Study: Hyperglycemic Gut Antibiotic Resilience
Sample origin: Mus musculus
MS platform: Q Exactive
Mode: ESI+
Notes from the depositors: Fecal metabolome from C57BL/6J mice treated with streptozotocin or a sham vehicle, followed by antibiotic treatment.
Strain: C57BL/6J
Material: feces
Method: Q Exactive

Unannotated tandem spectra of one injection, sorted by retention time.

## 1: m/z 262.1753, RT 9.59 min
|M/Z|int|
|---:|---:|
|57.0691|14.9|
|58.0643|41.5|
|63.9720|5.1|
|88.0376|5.9|
|262.1752|100.0|

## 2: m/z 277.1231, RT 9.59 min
|M/Z|int|
|---:|---:|
|53.9858|4.2|
|88.9922|4.9|
|115.0370|10.0|
|129.0159|12.8|
|133.0470|27.0|
|139.0002|10.6|
|147.1027|4.6|
|157.0466|100.0|
|203.0880|7.2|

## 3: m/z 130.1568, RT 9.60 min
|M/Z|int|
|---:|---:|
|57.0690|7.1|
|74.0951|10.5|
|86.0947|1.5|
|88.1104|57.3|
|130.1566|100.0|

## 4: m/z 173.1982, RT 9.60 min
|M/Z|int|
|---:|---:|
|55.0535|3.9|
|60.0335|2.1|
|72.0795|12.5|
|90.9015|3.0|
|100.1102|100.0|
|128.1409|59.7|
|173.1990|3.2|

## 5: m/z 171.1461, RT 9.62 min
|M/Z|int|
|---:|---:|
|55.0534|15.6|
|72.0430|58.4|
|72.0794|8.3|
|83.0838|14.9|
|89.0694|46.8|
|91.1100|4.1|
|100.1102|100.0|
|128.1411|7.1|
|130.1565|13.3|
|171.1462|62.3|

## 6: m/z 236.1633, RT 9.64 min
|M/Z|int|
|---:|---:|
|56.0488|2.5|
|58.0643|6.6|
|86.0948|100.0|
|87.0981|46.2|
|104.0688|4.6|

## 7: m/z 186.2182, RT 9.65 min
|M/Z|int|
|---:|---:|
|51.9941|2.3|
|57.0690|8.9|
|74.0951|5.8|
|102.8712|2.8|
|115.1062|2.9|
|121.9641|15.2|
|130.1567|18.9|
|141.1298|3.0|
|144.9798|3.8|
|186.2182|100.0|

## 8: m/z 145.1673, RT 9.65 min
|M/Z|int|
|---:|---:|
|62.9280|39.0|
|72.0794|3.4|
|100.1102|40.8|
|103.9536|3.4|
|121.9639|100.0|

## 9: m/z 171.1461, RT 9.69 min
|M/Z|int|
|---:|---:|
|55.0534|14.9|
|71.8989|3.9|
|72.0430|49.1|
|72.0794|8.1|
|78.1119|4.0|
|83.0839|11.7|
|89.0693|42.7|
|100.1102|100.0|
|128.1413|5.8|
|130.1565|13.0|
|171.1462|40.5|

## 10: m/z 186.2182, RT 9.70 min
|M/Z|int|
|---:|---:|
|57.0690|4.6|
|74.0949|6.0|
|121.9640|10.5|
|122.0116|2.6|
|128.1400|3.1|
|130.1565|18.8|
|186.2181|100.0|

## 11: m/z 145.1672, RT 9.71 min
|M/Z|int|
|---:|---:|
|55.0534|2.3|
|62.9280|39.3|
|72.0794|3.7|
|100.1102|39.0|
|103.9532|4.1|
|121.9639|100.0|

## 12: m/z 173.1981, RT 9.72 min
|M/Z|int|
|---:|---:|
|55.0535|4.9|
|72.0794|14.4|
|90.9016|3.2|
|100.1102|100.0|
|128.1409|59.4|
|140.9873|2.7|
|149.9379|3.9|
|151.1297|2.3|
|165.0644|2.5|

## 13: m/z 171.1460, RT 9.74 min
|M/Z|int|
|---:|---:|
|55.0534|14.7|
|72.0431|58.8|
|72.0794|9.8|
|74.0944|3.4|
|80.0123|4.8|
|83.0839|12.7|
|89.0693|48.7|
|100.1102|100.0|
|107.1166|4.0|
|128.1408|4.4|
|130.1568|8.7|
|171.1460|55.9|

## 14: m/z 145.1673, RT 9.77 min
|M/Z|int|
|---:|---:|
|62.9280|44.7|
|72.0794|4.3|
|100.1102|36.0|
|103.9534|5.2|
|121.9638|100.0|

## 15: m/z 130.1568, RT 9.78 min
|M/Z|int|
|---:|---:|
|57.0690|6.4|
|74.0950|11.5|
|86.0950|2.0|
|88.1104|57.9|
|130.1566|100.0|

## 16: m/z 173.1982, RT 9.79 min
|M/Z|int|
|---:|---:|
|55.0534|5.2|
|72.0794|12.8|
|79.0519|2.7|
|90.9012|3.4|
|100.1102|100.0|
|110.0560|2.6|
|128.1409|52.3|
|149.9379|5.2|

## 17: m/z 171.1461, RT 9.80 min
|M/Z|int|
|---:|---:|
|55.0534|11.0|
|63.9090|4.1|
|72.0430|47.2|
|72.0794|7.8|
|75.0902|4.2|
|83.0840|10.9|
|89.0692|36.9|
|100.1102|100.0|
|128.1410|9.4|
|130.1564|6.4|
|152.8027|4.7|
|171.1459|40.3|

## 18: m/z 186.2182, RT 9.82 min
|M/Z|int|
|---:|---:|
|57.0690|8.8|
|62.9279|6.8|
|74.0949|4.7|
|121.9639|10.9|
|130.1567|19.1|
|186.2182|100.0|

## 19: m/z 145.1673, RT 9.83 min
|M/Z|int|
|---:|---:|
|55.0534|2.2|
|62.9280|43.5|
|72.0794|3.5|
|100.1101|33.2|
|103.9536|4.1|
|121.9638|100.0|

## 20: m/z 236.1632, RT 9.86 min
|M/Z|int|
|---:|---:|
|86.0948|100.0|
|87.0980|41.4|
|104.0684|9.2|

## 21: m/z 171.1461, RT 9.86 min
|M/Z|int|
|---:|---:|
|55.0534|13.0|
|63.9134|3.9|
|72.0431|44.8|
|72.0792|10.7|
|83.0839|12.8|
|89.0693|51.4|
|94.0435|5.2|
|100.1101|100.0|
|128.1408|5.7|
|130.1566|15.5|
|171.1462|46.1|

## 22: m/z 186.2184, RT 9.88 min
|M/Z|int|
|---:|---:|
|57.0689|8.8|
|86.1230|2.7|
|121.9639|12.4|
|130.1567|16.4|
|186.2182|100.0|

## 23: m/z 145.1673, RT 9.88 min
|M/Z|int|
|---:|---:|
|55.0534|2.7|
|62.9280|39.6|
|72.0794|3.9|
|100.1102|39.5|
|103.9533|4.3|
|121.9639|100.0|

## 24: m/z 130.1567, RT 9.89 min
|M/Z|int|
|---:|---:|
|57.0690|6.9|
|74.0950|10.4|
|86.0949|1.7|
|88.1104|57.8|
|130.1566|100.0|

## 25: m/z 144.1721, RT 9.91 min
|M/Z|int|
|---:|---:|
|57.0690|7.2|
|62.9280|32.4|
|88.1105|7.1|
|100.1102|2.1|
|102.1258|9.1|
|103.9534|3.3|
|121.9639|100.0|
|144.1720|37.6|

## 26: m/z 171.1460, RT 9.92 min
|M/Z|int|
|---:|---:|
|55.0534|13.1|
|55.0775|4.1|
|60.0880|3.9|
|72.0431|50.1|
|72.0795|9.9|
|83.0839|11.5|
|89.0692|44.6|
|100.1101|100.0|
|127.9087|5.0|
|130.1563|7.2|
|144.8945|4.7|
|171.1466|34.5|

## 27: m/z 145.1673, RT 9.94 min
|M/Z|int|
|---:|---:|
|62.9280|40.3|
|72.0795|2.9|
|100.1102|35.1|
|103.9535|3.7|
|121.9639|100.0|

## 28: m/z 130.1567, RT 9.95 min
|M/Z|int|
|---:|---:|
|57.0691|7.9|
|74.0950|10.8|
|86.0949|1.7|
|88.1104|61.9|
|130.1567|100.0|

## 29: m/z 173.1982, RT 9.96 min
|M/Z|int|
|---:|---:|
|55.0533|5.8|
|72.0795|11.0|
|100.1102|100.0|
|128.1409|59.0|
|160.1271|3.0|

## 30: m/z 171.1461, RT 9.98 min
|M/Z|int|
|---:|---:|
|55.0534|16.2|
|60.9315|3.5|
|72.0430|31.0|
|72.0793|8.3|
|83.0839|12.4|
|89.0692|31.0|
|100.1102|100.0|
|122.8776|3.7|
|128.1413|7.0|
|130.1563|5.6|
|171.1463|30.5|

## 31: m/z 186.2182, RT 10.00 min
|M/Z|int|
|---:|---:|
|50.9469|2.9|
|53.9900|2.9|
|57.0690|4.9|
|62.9280|5.7|
|74.0950|3.7|
|121.9639|14.3|
|130.1566|14.0|
|144.9784|3.4|
|186.2182|100.0|

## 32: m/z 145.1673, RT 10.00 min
|M/Z|int|
|---:|---:|
|55.0535|2.0|
|62.9280|39.4|
|72.0794|2.8|
|100.1102|33.2|
|103.9535|4.3|
|121.9639|100.0|
|122.9675|2.1|
